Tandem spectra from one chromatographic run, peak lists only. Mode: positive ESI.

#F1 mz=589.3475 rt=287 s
mz 586.307 abund 15, mz 356.162 abund 15, mz 305.185 abund 20, mz 287.148 abund 21, mz 283.170 abund 16, mz 266.113 abund 14, mz 243.126 abund 21, mz 240.119 abund 15, mz 239.149 abund 15, mz 215.140 abund 16, mz 199.181 abund 14, mz 199.096 abund 24, mz 198.079 abund 14, mz 195.126 abund 28, mz 181.098 abund 14, mz 180.104 abund 56, mz 177.114 abund 37, mz 168.102 abund 15, mz 166.088 abund 27, mz 155.070 abund 51, mz 153.054 abund 16, mz 151.098 abund 27, mz 137.060 abund 24, mz 133.086 abund 100, mz 130.085 abund 17, mz 111.045 abund 68, mz 99.046 abund 15, mz 95.050 abund 16

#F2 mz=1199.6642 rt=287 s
mz 1199.676 abund 100, mz 1181.423 abund 3, mz 596.173 abund 2, mz 535.274 abund 3, mz 505.115 abund 3, mz 465.292 abund 2, mz 463.242 abund 2, mz 420.237 abund 4, mz 367.170 abund 3, mz 305.189 abund 3, mz 276.111 abund 3, mz 264.014 abund 3, mz 235.113 abund 4, mz 231.125 abund 2, mz 213.112 abund 3, mz 205.108 abund 6, mz 199.096 abund 2, mz 191.092 abund 4, mz 180.102 abund 4, mz 177.106 abund 3, mz 173.079 abund 3, mz 155.104 abund 3, mz 155.071 abund 10, mz 141.055 abund 8, mz 133.087 abund 4, mz 127.035 abund 3, mz 113.057 abund 2, mz 111.045 abund 5

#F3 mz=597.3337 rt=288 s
mz 597.334 abund 16, mz 595.332 abund 4, mz 481.266 abund 5, mz 473.257 abund 7, mz 472.246 abund 19, mz 470.269 abund 14, mz 470.180 abund 7, mz 393.208 abund 5, mz 349.185 abund 5, mz 346.190 abund 5, mz 345.185 abund 17, mz 305.177 abund 6, mz 294.096 abund 5, mz 293.101 abund 16, mz 292.098 abund 100, mz 287.152 abund 5, mz 274.086 abund 6, mz 217.105 abund 6, mz 200.052 abund 7, mz 199.098 abund 5, mz 181.105 abund 4, mz 180.102 abund 22, mz 169.104 abund 4, mz 166.087 abund 7, mz 148.073 abund 4, mz 143.071 abund 4, mz 133.086 abund 10, mz 120.081 abund 6

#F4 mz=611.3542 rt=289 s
mz 611.356 abund 100, mz 609.339 abund 30, mz 608.839 abund 10, mz 608.329 abund 5, mz 592.332 abund 8, mz 591.330 abund 10, mz 566.315 abund 4, mz 565.318 abund 6, mz 487.272 abund 17, mz 486.271 abund 60, mz 484.257 abund 5, mz 472.278 abund 5, mz 471.278 abund 17, mz 470.274 abund 66, mz 469.263 abund 8, mz 468.260 abund 7, mz 467.244 abund 4, mz 466.245 abund 12, mz 346.191 abund 17, mz 345.187 abund 88, mz 344.179 abund 60, mz 343.172 abund 53, mz 316.180 abund 4, mz 303.171 abund 4, mz 180.106 abund 18, mz 166.089 abund 12, mz 142.090 abund 5, mz 133.088 abund 5

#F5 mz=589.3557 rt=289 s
mz 587.294 abund 29, mz 586.303 abund 26, mz 452.225 abund 26, mz 375.206 abund 21, mz 345.194 abund 25, mz 342.247 abund 23, mz 305.192 abund 36, mz 287.149 abund 42, mz 267.124 abund 28, mz 243.129 abund 29, mz 243.101 abund 22, mz 239.158 abund 25, mz 230.119 abund 23, mz 212.104 abund 20, mz 180.106 abund 83, mz 177.115 abund 51, mz 175.104 abund 33, mz 164.070 abund 22, mz 155.073 abund 50, mz 152.071 abund 21, mz 137.063 abund 32, mz 136.074 abund 29, mz 133.088 abund 100, mz 131.073 abund 24, mz 120.084 abund 26, mz 116.072 abund 21, mz 113.064 abund 35, mz 109.066 abund 29

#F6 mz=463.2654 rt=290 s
mz 446.326 abund 7, mz 324.112 abund 7, mz 244.108 abund 8, mz 235.115 abund 31, mz 234.127 abund 7, mz 233.169 abund 7, mz 229.160 abund 9, mz 218.089 abund 8, mz 208.120 abund 9, mz 207.116 abund 83, mz 202.092 abund 10, mz 185.127 abund 7, mz 181.108 abund 15, mz 180.105 abund 100, mz 168.104 abund 9, mz 163.042 abund 7, mz 162.092 abund 10, mz 158.094 abund 6, mz 157.066 abund 9, mz 156.077 abund 11, mz 150.059 abund 8, mz 139.052 abund 9, mz 136.077 abund 8, mz 135.124 abund 7, mz 124.080 abund 10, mz 120.084 abund 40, mz 116.072 abund 13, mz 110.072 abund 11

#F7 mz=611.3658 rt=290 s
mz 611.364 abund 86, mz 488.282 abund 4, mz 487.280 abund 21, mz 486.276 abund 74, mz 472.284 abund 7, mz 471.284 abund 34, mz 470.281 abund 100, mz 346.196 abund 23, mz 345.192 abund 97, mz 344.184 abund 6, mz 343.176 abund 4, mz 180.107 abund 7, mz 166.091 abund 10, mz 142.091 abund 6, mz 133.090 abund 5, mz 124.080 abund 6

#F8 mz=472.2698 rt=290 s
mz 472.270 abund 16, mz 470.279 abund 3, mz 470.194 abund 5, mz 454.260 abund 3, mz 349.185 abund 4, mz 348.182 abund 28, mz 347.182 abund 100, mz 329.171 abund 4, mz 303.185 abund 4, mz 302.176 abund 4, mz 301.174 abund 7, mz 299.108 abund 3, mz 288.164 abund 4, mz 284.155 abund 3, mz 227.179 abund 3, mz 182.097 abund 16, mz 180.107 abund 12, mz 170.098 abund 3, mz 168.104 abund 6, mz 168.079 abund 4, mz 166.088 abund 5, mz 164.088 abund 6, mz 156.078 abund 4, mz 145.105 abund 3, mz 136.089 abund 3, mz 133.071 abund 3, mz 120.085 abund 3

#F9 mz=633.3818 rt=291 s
mz 631.861 abund 6, mz 631.354 abund 15, mz 631.261 abund 4, mz 630.859 abund 18, mz 630.348 abund 19, mz 609.321 abund 4, mz 511.239 abund 5, mz 510.238 abund 7, mz 479.201 abund 4, mz 467.256 abund 9, mz 466.249 abund 6, mz 437.251 abund 4, mz 391.201 abund 5, mz 349.200 abund 4, mz 345.184 abund 4, mz 344.181 abund 28, mz 343.175 abund 100, mz 305.175 abund 5, mz 303.184 abund 5, mz 269.089 abund 4, mz 261.136 abund 5, mz 244.137 abund 4, mz 180.108 abund 14, mz 177.119 abund 5, mz 155.074 abund 7, mz 136.078 abund 4, mz 133.090 abund 11, mz 99.049 abund 4

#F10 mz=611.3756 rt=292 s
mz 611.371 abund 92, mz 609.349 abund 9, mz 593.353 abund 5, mz 488.291 abund 5, mz 487.285 abund 24, mz 486.281 abund 74, mz 485.275 abund 5, mz 484.272 abund 4, mz 472.290 abund 7, mz 471.289 abund 34, mz 470.285 abund 96, mz 347.205 abund 4, mz 346.200 abund 25, mz 345.196 abund 100, mz 344.186 abund 11, mz 343.180 abund 10, mz 303.186 abund 4, mz 243.134 abund 4, mz 199.106 abund 4, mz 180.108 abund 20, mz 177.118 abund 10, mz 166.094 abund 7, mz 155.076 abund 6, mz 142.092 abund 7, mz 133.091 abund 22, mz 126.096 abund 4, mz 124.080 abund 8, mz 113.066 abund 4

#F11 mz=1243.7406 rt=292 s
mz 1243.742 abund 100, mz 806.355 abund 4, mz 515.249 abund 5, mz 457.304 abund 3, mz 434.128 abund 3, mz 433.267 abund 3, mz 403.209 abund 4, mz 375.229 abund 4, mz 353.173 abund 5, mz 305.196 abund 4, mz 287.161 abund 4, mz 243.145 abund 3, mz 213.116 abund 6, mz 199.104 abund 4, mz 191.102 abund 4, mz 182.088 abund 6, mz 181.116 abund 3, mz 180.106 abund 4, mz 177.122 abund 7, mz 173.087 abund 5, mz 159.075 abund 7, mz 157.092 abund 8, mz 156.082 abund 5, mz 155.077 abund 13, mz 143.078 abund 4, mz 134.091 abund 6, mz 133.092 abund 6, mz 131.076 abund 4

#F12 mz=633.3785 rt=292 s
mz 631.859 abund 21, mz 631.362 abund 38, mz 631.268 abund 15, mz 630.858 abund 38, mz 630.354 abund 48, mz 510.235 abund 21, mz 481.281 abund 24, mz 467.265 abund 17, mz 437.257 abund 13, mz 375.145 abund 12, mz 361.206 abund 13, mz 344.184 abund 53, mz 343.180 abund 100, mz 341.193 abund 13, mz 328.173 abund 13, mz 285.133 abund 13, mz 261.141 abund 20, mz 255.159 abund 14, mz 210.120 abund 12, mz 180.108 abund 56, mz 177.118 abund 45, mz 163.042 abund 17, mz 150.096 abund 15, mz 148.089 abund 17, mz 136.083 abund 16, mz 133.092 abund 41, mz 126.095 abund 15, mz 111.054 abund 18

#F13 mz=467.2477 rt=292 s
mz 344.187 abund 7, mz 336.149 abund 9, mz 319.123 abund 5, mz 318.194 abund 16, mz 318.136 abund 7, mz 302.170 abund 6, mz 301.167 abund 35, mz 301.111 abund 8, mz 290.142 abund 6, mz 282.143 abund 10, mz 281.140 abund 43, mz 275.127 abund 4, mz 264.132 abund 5, mz 263.130 abund 19, mz 249.112 abund 10, mz 185.079 abund 8, mz 180.109 abund 6, mz 159.098 abund 28, mz 157.083 abund 8, mz 152.077 abund 24, mz 151.065 abund 9, mz 150.061 abund 100, mz 144.086 abund 9, mz 140.075 abund 4, mz 134.066 abund 5, mz 132.087 abund 6, mz 130.071 abund 23, mz 122.065 abund 6

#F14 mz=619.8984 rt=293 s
mz 618.333 abund 26, mz 618.275 abund 23, mz 618.240 abund 26, mz 617.346 abund 28, mz 558.048 abund 24, mz 540.032 abund 57, mz 525.307 abund 34, mz 481.284 abund 47, mz 437.257 abund 93, mz 393.225 abund 39, mz 349.192 abund 44, mz 321.123 abund 24, mz 305.194 abund 29, mz 305.168 abund 41, mz 287.161 abund 25, mz 283.136 abund 25, mz 261.140 abund 25, mz 243.137 abund 34, mz 239.158 abund 26, mz 232.108 abund 23, mz 201.133 abund 35, mz 182.091 abund 23, mz 180.109 abund 100, mz 177.118 abund 51, mz 166.094 abund 33, mz 155.076 abund 26, mz 133.091 abund 38, mz 120.087 abund 27

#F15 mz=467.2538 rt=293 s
mz 345.199 abund 8, mz 344.191 abund 7, mz 336.152 abund 5, mz 319.127 abund 6, mz 318.198 abund 12, mz 302.171 abund 5, mz 301.169 abund 26, mz 301.113 abund 7, mz 290.143 abund 7, mz 282.148 abund 9, mz 281.142 abund 47, mz 275.131 abund 8, mz 263.132 abund 17, mz 249.114 abund 9, mz 185.081 abund 5, mz 180.111 abund 12, mz 179.094 abund 5, mz 170.068 abund 5, mz 159.099 abund 21, mz 157.084 abund 7, mz 152.079 abund 25, mz 151.065 abund 6, mz 150.063 abund 100, mz 144.088 abund 8, mz 134.068 abund 6, mz 132.088 abund 4, mz 130.072 abund 24, mz 122.066 abund 8

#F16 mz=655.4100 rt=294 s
mz 653.878 abund 14, mz 653.378 abund 51, mz 652.878 abund 100, mz 652.374 abund 61, mz 525.322 abund 11, mz 481.291 abund 11, mz 433.233 abund 11, mz 349.205 abund 17, mz 328.165 abund 12, mz 327.223 abund 11, mz 305.197 abund 13, mz 291.180 abund 12, mz 287.163 abund 14, mz 261.143 abund 15, mz 243.134 abund 16, mz 180.109 abund 38, mz 177.120 abund 18, mz 175.106 abund 11, mz 168.108 abund 10, mz 166.094 abund 12, mz 155.077 abund 15, mz 137.068 abund 11, mz 137.030 abund 12, mz 136.083 abund 11, mz 133.093 abund 50, mz 116.076 abund 14, mz 113.070 abund 13, mz 111.046 abund 11

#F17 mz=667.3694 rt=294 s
mz 665.328 abund 12, mz 637.351 abund 10, mz 636.347 abund 22, mz 635.343 abund 75, mz 525.305 abund 11, mz 511.258 abund 16, mz 510.246 abund 43, mz 500.295 abund 17, mz 499.293 abund 34, mz 498.279 abund 11, mz 469.274 abund 11, mz 468.268 abund 31, mz 467.263 abund 100, mz 466.257 abund 88, mz 438.223 abund 10, mz 437.263 abund 13, mz 374.197 abund 13, mz 373.196 abund 46, mz 359.184 abund 13, mz 349.203 abund 9, mz 344.183 abund 11, mz 343.184 abund 16, mz 305.193 abund 14, mz 180.110 abund 29, mz 166.094 abund 15, mz 137.068 abund 10, mz 133.092 abund 10, mz 120.089 abund 12

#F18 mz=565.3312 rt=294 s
mz 565.330 abund 37, mz 470.293 abund 22, mz 443.264 abund 15, mz 442.259 abund 25, mz 440.235 abund 25, mz 439.206 abund 16, mz 408.145 abund 11, mz 407.154 abund 18, mz 397.254 abund 17, mz 388.211 abund 13, mz 345.200 abund 19, mz 293.200 abund 15, mz 288.149 abund 12, mz 273.170 abund 17, mz 272.165 abund 61, mz 271.157 abund 100, mz 263.093 abund 16, mz 262.100 abund 80, mz 257.149 abund 11, mz 254.087 abund 10, mz 195.121 abund 12, mz 181.113 abund 10, mz 180.111 abund 67, mz 178.097 abund 10, mz 168.110 abund 16, mz 156.079 abund 10, mz 120.085 abund 12, mz 116.076 abund 11

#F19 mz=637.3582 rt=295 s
mz 637.360 abund 42, mz 513.270 abund 4, mz 512.266 abund 11, mz 470.286 abund 6, mz 469.283 abund 15, mz 345.195 abund 19, mz 344.192 abund 100, mz 343.184 abund 34

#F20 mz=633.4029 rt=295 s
mz 512.266 abund 15, mz 469.283 abund 20, mz 344.192 abund 100, mz 343.184 abund 37

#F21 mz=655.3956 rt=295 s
mz 653.384 abund 78, mz 652.885 abund 53, mz 652.375 abund 100, mz 607.300 abund 19, mz 593.357 abund 16, mz 569.344 abund 16, mz 525.315 abund 19, mz 483.261 abund 40, mz 481.285 abund 24, mz 480.230 abund 16, mz 393.232 abund 33, mz 368.152 abund 28, mz 350.206 abund 15, mz 342.169 abund 20, mz 305.195 abund 17, mz 287.157 abund 17, mz 267.162 abund 25, mz 264.113 abund 21, mz 199.106 abund 15, mz 180.112 abund 63, mz 177.121 abund 29, mz 166.098 abund 39, mz 163.046 abund 17, mz 150.099 abund 16, mz 133.093 abund 37, mz 130.093 abund 19, mz 120.087 abund 25, mz 111.049 abund 20

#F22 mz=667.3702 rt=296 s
mz 636.348 abund 23, mz 635.350 abund 33, mz 525.304 abund 14, mz 510.254 abund 12, mz 499.293 abund 15, mz 468.272 abund 23, mz 467.265 abund 85, mz 466.260 abund 100, mz 438.226 abund 13, mz 393.234 abund 15, mz 373.200 abund 21, mz 344.184 abund 16, mz 343.214 abund 15, mz 342.223 abund 16, mz 317.160 abund 15, mz 305.174 abund 19, mz 268.128 abund 13, mz 229.129 abund 17, mz 215.150 abund 34, mz 195.132 abund 22, mz 181.116 abund 13, mz 181.059 abund 18, mz 180.111 abund 50, mz 177.120 abund 14, mz 155.079 abund 14, mz 136.082 abund 12, mz 133.094 abund 13, mz 120.088 abund 13

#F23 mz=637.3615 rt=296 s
mz 637.359 abund 38, mz 513.270 abund 4, mz 512.266 abund 13, mz 470.286 abund 6, mz 469.282 abund 17, mz 346.196 abund 3, mz 345.195 abund 27, mz 344.193 abund 100, mz 343.185 abund 47, mz 271.158 abund 3

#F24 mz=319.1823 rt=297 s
mz 299.191 abund 15, mz 286.177 abund 16, mz 285.174 abund 100, mz 284.162 abund 21, mz 283.158 abund 24, mz 272.164 abund 17, mz 271.156 abund 53, mz 270.150 abund 34, mz 269.142 abund 22, mz 253.145 abund 13, mz 239.170 abund 12, mz 225.150 abund 23, mz 212.138 abund 12, mz 211.134 abund 51, mz 198.123 abund 15, mz 197.116 abund 13, mz 196.111 abund 16, mz 194.124 abund 16, mz 180.110 abund 34, mz 168.075 abund 16, mz 164.079 abund 27, mz 136.083 abund 25, mz 134.102 abund 17, mz 126.099 abund 16, mz 124.083 abund 13, mz 110.064 abund 12, mz 108.087 abund 11, mz 108.049 abund 18

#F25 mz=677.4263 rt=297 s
mz 675.890 abund 15, mz 675.395 abund 44, mz 674.976 abund 12, mz 674.894 abund 79, mz 674.396 abund 100, mz 652.882 abund 19, mz 481.288 abund 13, mz 463.189 abund 15, mz 437.254 abund 19, mz 393.235 abund 20, mz 375.216 abund 19, mz 372.253 abund 13, mz 350.157 abund 14, mz 331.194 abund 13, mz 327.215 abund 12, mz 305.177 abund 29, mz 287.153 abund 20, mz 261.137 abund 14, mz 213.095 abund 15, mz 207.115 abund 12, mz 183.157 abund 14, mz 180.112 abund 42, mz 177.121 abund 43, mz 159.095 abund 15, mz 141.059 abund 16, mz 133.093 abund 62, mz 120.088 abund 20, mz 111.051 abund 18

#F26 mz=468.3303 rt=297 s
mz 468.330 abund 26, mz 466.317 abund 8, mz 466.247 abund 4, mz 422.327 abund 4, mz 346.200 abund 6, mz 345.195 abund 17, mz 344.187 abund 39, mz 343.183 abund 9, mz 325.168 abund 7, mz 290.137 abund 6, mz 281.142 abund 8, mz 273.167 abund 6, mz 271.158 abund 5, mz 263.130 abund 5, mz 243.158 abund 6, mz 215.081 abund 6, mz 189.109 abund 5, mz 180.113 abund 18, mz 166.098 abund 7, mz 159.099 abund 8, mz 157.086 abund 11, mz 156.085 abund 100, mz 152.076 abund 5, mz 150.062 abund 13, mz 138.100 abund 5, mz 120.089 abund 6, mz 111.079 abund 5, mz 110.077 abund 44

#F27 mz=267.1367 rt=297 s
mz 231.114 abund 7, mz 207.111 abund 20, mz 204.120 abund 5, mz 203.117 abund 31, mz 189.101 abund 14, mz 185.107 abund 7, mz 175.121 abund 10, mz 166.067 abund 11, mz 165.063 abund 100, mz 161.104 abund 10, mz 157.108 abund 5, mz 153.062 abund 18, mz 151.045 abund 18, mz 149.104 abund 16, mz 147.088 abund 8, mz 147.052 abund 18, mz 143.091 abund 7, mz 135.048 abund 6, mz 133.106 abund 11, mz 131.096 abund 6, mz 129.077 abund 7, mz 123.048 abund 7, mz 121.073 abund 9, mz 119.091 abund 9, mz 119.055 abund 11, mz 107.091 abund 7, mz 105.075 abund 7, mz 105.038 abund 7

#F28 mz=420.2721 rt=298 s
mz 420.270 abund 3, mz 360.255 abund 3, mz 359.250 abund 8, mz 299.225 abund 3, mz 295.182 abund 13, mz 293.201 abund 4, mz 251.190 abund 4, mz 250.156 abund 3, mz 235.164 abund 14, mz 234.161 abund 100, mz 216.151 abund 9, mz 206.127 abund 5, mz 190.169 abund 4, mz 182.127 abund 4, mz 180.110 abund 6, mz 175.140 abund 4, mz 174.137 abund 36, mz 168.110 abund 13, mz 162.134 abund 4, mz 161.128 abund 4, mz 128.077 abund 4, mz 126.097 abund 5, mz 108.085 abund 5

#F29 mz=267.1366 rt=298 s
mz 265.209 abund 9, mz 226.106 abund 8, mz 221.129 abund 8, mz 207.112 abund 25, mz 204.122 abund 11, mz 203.116 abund 28, mz 193.057 abund 16, mz 190.102 abund 8, mz 189.100 abund 16, mz 185.111 abund 9, mz 166.068 abund 11, mz 165.063 abund 100, mz 161.107 abund 11, mz 154.066 abund 7, mz 153.063 abund 10, mz 152.052 abund 8, mz 151.047 abund 13, mz 149.106 abund 17, mz 148.094 abund 7, mz 147.053 abund 12, mz 145.109 abund 13, mz 143.092 abund 7, mz 136.112 abund 8, mz 128.070 abund 8, mz 121.072 abund 9, mz 119.057 abund 8, mz 105.075 abund 12, mz 103.061 abund 10

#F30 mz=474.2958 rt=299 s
mz 474.296 abund 14, mz 346.147 abund 4, mz 183.104 abund 11, mz 182.102 abund 100, mz 180.111 abund 8, mz 170.101 abund 7, mz 168.111 abund 4, mz 136.094 abund 18

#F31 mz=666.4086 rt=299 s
mz 636.337 abund 32, mz 635.343 abund 74, mz 569.348 abund 53, mz 525.315 abund 73, mz 482.289 abund 37, mz 481.286 abund 59, mz 467.265 abund 50, mz 466.257 abund 94, mz 438.258 abund 24, mz 437.258 abund 90, mz 394.236 abund 25, mz 393.228 abund 72, mz 349.201 abund 57, mz 328.144 abund 23, mz 305.211 abund 29, mz 305.176 abund 27, mz 287.165 abund 29, mz 283.194 abund 25, mz 262.162 abund 24, mz 261.144 abund 49, mz 239.160 abund 37, mz 219.124 abund 24, mz 180.112 abund 96, mz 177.124 abund 44, mz 173.084 abund 23, mz 144.090 abund 33, mz 133.092 abund 100, mz 126.096 abund 23

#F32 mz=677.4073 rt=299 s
mz 677.403 abund 100, mz 675.397 abund 18, mz 674.889 abund 31, mz 674.394 abund 29, mz 573.318 abund 6, mz 525.318 abund 9, mz 481.284 abund 14, mz 393.231 abund 16, mz 357.149 abund 7, mz 349.202 abund 10, mz 337.139 abund 7, mz 324.122 abund 6, mz 305.200 abund 10, mz 305.174 abund 10, mz 300.173 abund 6, mz 287.165 abund 7, mz 261.146 abund 6, mz 243.133 abund 8, mz 199.105 abund 14, mz 181.111 abund 8, mz 180.110 abund 32, mz 177.122 abund 11, mz 155.077 abund 8, mz 137.065 abund 6, mz 133.093 abund 27, mz 120.083 abund 7, mz 111.048 abund 12, mz 99.050 abund 6

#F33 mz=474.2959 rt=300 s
mz 474.293 abund 10, mz 346.147 abund 3, mz 183.104 abund 10, mz 182.102 abund 100, mz 180.110 abund 7, mz 170.101 abund 6, mz 168.110 abund 4, mz 136.094 abund 17

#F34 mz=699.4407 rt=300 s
mz 697.910 abund 16, mz 697.409 abund 49, mz 696.910 abund 88, mz 696.405 abund 85, mz 526.298 abund 13, mz 525.320 abund 14, mz 507.308 abund 14, mz 481.289 abund 14, mz 475.234 abund 13, mz 437.263 abund 19, mz 393.221 abund 17, mz 359.175 abund 18, mz 349.204 abund 23, mz 305.169 abund 14, mz 287.163 abund 28, mz 261.146 abund 13, mz 243.128 abund 17, mz 181.112 abund 14, mz 180.110 abund 35, mz 177.122 abund 33, mz 173.085 abund 12, mz 166.094 abund 19, mz 155.078 abund 28, mz 137.069 abund 29, mz 134.097 abund 22, mz 133.093 abund 100, mz 122.066 abund 12, mz 111.049 abund 15

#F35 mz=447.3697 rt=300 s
mz 430.353 abund 62, mz 429.194 abund 20, mz 328.169 abund 13, mz 324.135 abund 15, mz 315.143 abund 13, mz 310.160 abund 25, mz 305.196 abund 14, mz 295.147 abund 13, mz 293.202 abund 21, mz 281.243 abund 21, mz 276.142 abund 14, mz 272.104 abund 13, mz 262.118 abund 17, mz 245.092 abund 13, mz 216.114 abund 13, mz 189.094 abund 13, mz 180.110 abund 100, mz 174.097 abund 13, mz 168.109 abund 19, mz 166.093 abund 17, mz 157.108 abund 14, mz 154.068 abund 22, mz 149.067 abund 13, mz 147.123 abund 14, mz 145.107 abund 21, mz 134.075 abund 14, mz 112.078 abund 15, mz 91.059 abund 13

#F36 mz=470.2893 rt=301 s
mz 470.289 abund 36, mz 468.329 abund 4, mz 347.150 abund 3, mz 346.202 abund 18, mz 346.147 abund 17, mz 345.199 abund 100, mz 344.191 abund 12, mz 285.174 abund 10, mz 182.101 abund 5, mz 180.111 abund 12, mz 178.095 abund 4, mz 166.095 abund 15, mz 156.085 abund 14, mz 152.079 abund 4, mz 126.098 abund 6, mz 110.077 abund 9

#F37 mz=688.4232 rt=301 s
mz 653.369 abund 21, mz 570.340 abund 17, mz 569.345 abund 18, mz 525.312 abund 50, mz 481.288 abund 39, mz 437.256 abund 34, mz 394.239 abund 16, mz 393.232 abund 31, mz 350.206 abund 19, mz 349.201 abund 39, mz 305.171 abund 34, mz 287.160 abund 19, mz 283.191 abund 19, mz 276.189 abund 15, mz 261.146 abund 35, mz 259.129 abund 20, mz 243.133 abund 28, mz 239.158 abund 15, mz 217.116 abund 23, mz 199.103 abund 16, mz 195.131 abund 22, mz 180.112 abund 55, mz 177.121 abund 56, mz 175.105 abund 16, mz 155.078 abund 34, mz 137.066 abund 27, mz 133.093 abund 100, mz 95.054 abund 16

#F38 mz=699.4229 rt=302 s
mz 699.415 abund 100, mz 697.904 abund 5, mz 697.406 abund 16, mz 696.905 abund 18, mz 696.404 abund 22, mz 569.340 abund 3, mz 525.317 abund 9, mz 481.290 abund 8, mz 437.252 abund 5, mz 437.196 abund 3, mz 410.658 abund 3, mz 393.229 abund 9, mz 374.213 abund 3, mz 349.202 abund 4, mz 331.197 abund 4, mz 317.170 abund 5, mz 310.228 abund 3, mz 293.197 abund 5, mz 287.155 abund 4, mz 281.118 abund 4, mz 261.148 abund 4, mz 180.111 abund 16, mz 177.121 abund 7, mz 168.113 abund 6, mz 166.091 abund 5, mz 155.075 abund 8, mz 137.065 abund 4, mz 133.093 abund 14

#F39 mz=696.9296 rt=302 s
mz 695.336 abund 23, mz 569.341 abund 24, mz 526.323 abund 27, mz 525.324 abund 47, mz 481.287 abund 49, mz 463.281 abund 31, mz 437.260 abund 55, mz 393.231 abund 57, mz 349.205 abund 66, mz 331.197 abund 28, mz 283.191 abund 23, mz 261.149 abund 31, mz 243.136 abund 22, mz 239.163 abund 23, mz 213.128 abund 28, mz 199.110 abund 25, mz 180.109 abund 100, mz 177.121 abund 67, mz 175.105 abund 29, mz 166.096 abund 32, mz 159.102 abund 22, mz 155.080 abund 72, mz 149.067 abund 29, mz 147.123 abund 22, mz 133.093 abund 93, mz 131.077 abund 36, mz 126.099 abund 23, mz 111.050 abund 22

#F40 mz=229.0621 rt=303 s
mz 229.062 abund 23, mz 195.065 abund 5, mz 186.072 abund 7, mz 185.070 abund 33, mz 184.062 abund 10, mz 173.070 abund 7, mz 168.065 abund 7, mz 158.076 abund 17, mz 157.073 abund 100, mz 155.068 abund 10, mz 145.072 abund 6, mz 139.061 abund 15, mz 131.056 abund 14, mz 129.076 abund 19, mz 128.069 abund 36, mz 127.061 abund 5

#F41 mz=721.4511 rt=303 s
mz 719.909 abund 23, mz 719.426 abund 30, mz 719.302 abund 14, mz 718.923 abund 34, mz 718.424 abund 100, mz 525.319 abund 15, mz 496.202 abund 15, mz 481.286 abund 14, mz 437.254 abund 14, mz 393.233 abund 15, mz 371.185 abund 14, mz 305.211 abund 14, mz 287.172 abund 28, mz 261.141 abund 23, mz 243.135 abund 19, mz 221.148 abund 22, mz 213.138 abund 16, mz 199.109 abund 26, mz 180.112 abund 34, mz 177.121 abund 51, mz 175.113 abund 20, mz 168.107 abund 15, mz 166.096 abund 15, mz 157.097 abund 15, mz 155.078 abund 32, mz 133.093 abund 80, mz 127.042 abund 16, mz 111.052 abund 23

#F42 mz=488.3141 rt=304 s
mz 488.314 abund 20, mz 345.165 abund 6, mz 293.201 abund 5, mz 197.122 abund 12, mz 196.118 abund 100, mz 184.117 abund 6, mz 180.111 abund 15, mz 178.107 abund 26, mz 168.111 abund 4, mz 110.077 abund 7

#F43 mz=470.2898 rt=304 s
mz 470.291 abund 50, mz 468.332 abund 8, mz 468.265 abund 7, mz 347.190 abund 18, mz 347.152 abund 11, mz 346.201 abund 35, mz 346.146 abund 31, mz 345.199 abund 100, mz 344.183 abund 17, mz 303.182 abund 11, mz 287.170 abund 7, mz 285.171 abund 10, mz 215.088 abund 9, mz 182.103 abund 16, mz 182.066 abund 7, mz 181.109 abund 9, mz 180.112 abund 25, mz 175.084 abund 8, mz 168.111 abund 11, mz 166.095 abund 15, mz 162.107 abund 14, mz 158.099 abund 7, mz 156.084 abund 23, mz 152.075 abund 10, mz 150.063 abund 7, mz 139.092 abund 7, mz 126.100 abund 8, mz 110.079 abund 12

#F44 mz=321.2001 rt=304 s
mz 303.188 abund 5, mz 285.177 abund 4, mz 275.190 abund 8, mz 261.172 abund 7, mz 233.178 abund 12, mz 197.111 abund 4, mz 196.107 abund 21, mz 194.127 abund 4, mz 180.111 abund 7, mz 179.098 abund 5, mz 178.096 abund 35, mz 169.114 abund 4, mz 168.112 abund 65, mz 151.103 abund 9, mz 150.100 abund 100, mz 137.087 abund 7, mz 136.084 abund 77, mz 134.104 abund 8, mz 132.087 abund 4, mz 126.099 abund 24, mz 122.103 abund 4, mz 108.087 abund 79

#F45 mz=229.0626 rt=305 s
mz 229.062 abund 21, mz 195.065 abund 6, mz 186.073 abund 4, mz 185.069 abund 25, mz 184.062 abund 15, mz 183.057 abund 3, mz 173.068 abund 8, mz 168.068 abund 6, mz 167.059 abund 4, mz 158.076 abund 13, mz 157.073 abund 100, mz 155.066 abund 13, mz 145.074 abund 7, mz 139.061 abund 25, mz 131.056 abund 11, mz 129.076 abund 16, mz 128.070 abund 43, mz 127.062 abund 8, mz 115.061 abund 3

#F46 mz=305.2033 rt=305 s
mz 268.155 abund 5, mz 245.181 abund 24, mz 240.116 abund 5, mz 233.176 abund 5, mz 232.165 abund 4, mz 231.136 abund 5, mz 228.158 abund 4, mz 225.152 abund 5, mz 214.035 abund 4, mz 203.130 abund 5, mz 181.114 abund 28, mz 180.112 abund 100, mz 168.115 abund 6, mz 166.096 abund 12, mz 164.082 abund 8, mz 162.099 abund 11, mz 138.098 abund 33, mz 136.085 abund 10, mz 125.085 abund 5, mz 124.084 abund 25, mz 123.112 abund 5, mz 122.104 abund 10, mz 121.094 abund 12, mz 120.087 abund 17, mz 110.103 abund 5, mz 108.089 abund 21, mz 106.071 abund 5, mz 58.980 abund 4

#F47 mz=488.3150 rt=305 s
mz 488.314 abund 18, mz 361.206 abund 7, mz 346.164 abund 4, mz 345.167 abund 8, mz 197.123 abund 13, mz 196.119 abund 100, mz 184.119 abund 7, mz 181.113 abund 5, mz 180.112 abund 35, mz 180.075 abund 4, mz 178.107 abund 33, mz 168.113 abund 6, mz 166.097 abund 5, mz 148.084 abund 3, mz 138.061 abund 5, mz 133.107 abund 3, mz 126.097 abund 4, mz 110.078 abund 6

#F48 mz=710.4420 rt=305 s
mz 583.244 abund 16, mz 526.325 abund 18, mz 525.316 abund 36, mz 482.293 abund 18, mz 481.295 abund 62, mz 438.264 abund 24, mz 437.255 abund 28, mz 419.258 abund 17, mz 394.254 abund 19, mz 393.231 abund 52, mz 385.206 abund 16, mz 350.204 abund 20, mz 349.201 abund 32, mz 327.129 abund 16, mz 321.200 abund 27, mz 319.141 abund 18, mz 305.181 abund 28, mz 287.163 abund 18, mz 261.144 abund 42, mz 256.151 abund 17, mz 250.123 abund 19, mz 196.109 abund 34, mz 180.112 abund 59, mz 177.124 abund 51, mz 173.091 abund 17, mz 133.094 abund 100, mz 126.098 abund 20, mz 116.078 abund 19

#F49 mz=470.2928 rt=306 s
mz 470.292 abund 50, mz 347.205 abund 5, mz 346.203 abund 22, mz 345.201 abund 100, mz 344.192 abund 6, mz 303.188 abund 3, mz 285.176 abund 4, mz 272.166 abund 3, mz 180.111 abund 7, mz 178.096 abund 3, mz 166.095 abund 14, mz 126.099 abund 7

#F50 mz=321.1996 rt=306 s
mz 303.183 abund 4, mz 275.197 abund 10, mz 261.173 abund 6, mz 233.176 abund 11, mz 196.108 abund 33, mz 195.135 abund 8, mz 194.129 abund 24, mz 192.100 abund 5, mz 181.120 abund 5, mz 180.111 abund 13, mz 179.098 abund 10, mz 178.096 abund 40, mz 176.116 abund 6, mz 169.115 abund 8, mz 168.111 abund 62, mz 156.114 abund 5, mz 151.103 abund 15, mz 150.100 abund 95, mz 138.098 abund 14, mz 137.086 abund 8, mz 136.082 abund 100, mz 134.104 abund 20, mz 126.098 abund 27, mz 124.082 abund 6, mz 122.102 abund 8, mz 120.088 abund 5, mz 109.090 abund 10, mz 108.087 abund 88

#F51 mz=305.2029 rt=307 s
mz 287.152 abund 9, mz 285.176 abund 8, mz 284.167 abund 7, mz 259.158 abund 7, mz 245.180 abund 16, mz 231.134 abund 6, mz 227.167 abund 7, mz 212.136 abund 9, mz 211.132 abund 12, mz 194.090 abund 13, mz 181.113 abund 10, mz 180.112 abund 100, mz 168.111 abund 9, mz 166.096 abund 10, mz 164.077 abund 9, mz 162.099 abund 8, mz 152.078 abund 17, mz 150.099 abund 7, mz 145.110 abund 7, mz 138.099 abund 27, mz 136.082 abund 16, mz 126.099 abund 8, mz 124.084 abund 17, mz 122.102 abund 7, mz 121.094 abund 14, mz 120.087 abund 20, mz 110.105 abund 6, mz 108.088 abund 18

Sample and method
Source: Homo sapiens
Acquired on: maXis
Study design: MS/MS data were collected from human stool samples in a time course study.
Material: stool
Method: maXis instrument, MS/MS
Project: Human Stool Study from Human Stool
